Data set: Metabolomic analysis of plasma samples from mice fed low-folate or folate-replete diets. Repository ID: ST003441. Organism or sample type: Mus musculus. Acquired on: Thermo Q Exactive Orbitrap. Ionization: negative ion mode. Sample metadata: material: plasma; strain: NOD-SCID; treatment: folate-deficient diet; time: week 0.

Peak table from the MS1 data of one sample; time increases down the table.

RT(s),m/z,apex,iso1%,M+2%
105,239.202,5.4e5,-,-
105,268.237,4.9e5,-,-
105,329.176,4.6e5,-,-
105,699.499,4.4e5,-,-
105,332.268,4.3e5,-,-
105,612.392,3.2e5,-,-
105,432.222,3.0e5,-,-
105,365.035,2.9e5,-,-
105,367.286,2.1e5,-,-
105,750.550,1.5e5,-,-
106,279.358,5.3e5,-,-
106,221.155,5.0e5,-,-
106,235.134,4.8e5,-,-
106,316.123,3.0e5,-,-
106,277.145,2.9e5,-,-
106,254.249,2.7e5,-,-
106,195.176,2.7e5,-,-
106,748.534,2.6e5,-,-
106,300.263,2.3e5,-,-
106,264.160,2.1e5,-,-
106,439.274,2.1e5,-,-
106,94.068,2.0e5,-,-
106,889.577,1.9e5,-,-
106,339.255,1.6e5,-,-
108,353.827,4.7e5,-,-
108,317.213,4.4e5,-,-
108,239.060,4.0e5,-,-
108,205.160,3.4e5,-,-
108,763.566,3.4e5,-,-
108,583.258,3.0e5,-,-
108,196.985,2.9e5,-,-
108,441.087,2.6e5,-,-
108,308.297,2.4e5,-,-
108,455.318,2.3e5,-,-
108,258.242,1.7e5,-,-
108,389.159,1.7e5,-,-
108,377.162,1.5e5,-,-
109,267.197,4.7e5,-,-
109,598.374,4.0e5,-,-
109,469.365,3.5e5,-,-
109,215.166,3.2e5,-,-
109,263.165,2.6e5,-,-
109,265.181,2.1e5,-,-
109,910.559,2.0e5,-,-
109,725.514,1.8e5,-,-
109,96.287,1.5e5,-,-
110,240.161,5.5e5,-,-
110,566.327,4.9e5,32,-
110,195.139,4.7e5,-,-
110,542.327,4.5e5,35,-
110,608.358,3.8e5,-,-
110,446.259,3.3e5,-,-
110,479.299,3.3e5,-,-
110,207.139,2.6e5,-,-
110,507.252,2.6e5,-,-
110,784.592,2.5e5,-,-
110,492.250,1.8e5,-,-
110,743.546,1.8e5,-,-
110,490.294,1.8e5,-,-
110,568.364,1.7e5,-,-
110,168.082,1.7e5,-,-
110,377.198,1.5e5,-,-
111,193.091,5.3e5,-,-
111,420.243,3.2e5,-,-
111,496.278,2.6e5,-,-
111,579.392,1.7e5,-,-
111,78.959,1.4e5,-,-
112,211.171,4.9e5,-,-
112,163.113,4.6e5,-,-
112,90.954,4.1e5,-,-
112,904.574,3.6e5,-,-
112,485.328,3.3e5,-,-
112,508.258,3.2e5,-,-
112,423.253,2.8e5,-,-
112,498.263,2.7e5,-,-
112,952.576,2.4e5,-,-
112,930.585,2.2e5,-,-
112,538.316,1.7e5,-,-
112,207.103,1.4e5,-,-
112,78.958,1.4e5,-,-
112,264.124,1.3e5,-,-
112,250.145,1.3e5,-,-
113,360.150,4.7e5,-,-
113,269.140,3.9e5,-,-
113,492.310,3.6e5,-,-
113,550.315,3.4e5,-,-
113,556.283,3.3e5,-,-
113,226.182,2.3e5,-,-
113,554.348,2.2e5,-,-
113,228.161,1.6e5,-,-
113,249.114,1.2e5,-,-
113,574.317,1.2e5,-,-
114,928.574,4.7e5,61,-
114,270.171,4.1e5,-,-
114,483.252,3.2e5,-,-
114,520.342,2.8e5,-,-
114,419.257,2.8e5,-,-
114,224.130,2.7e5,-,-
114,125.001,2.3e5,-,-
114,484.259,2.3e5,-,-
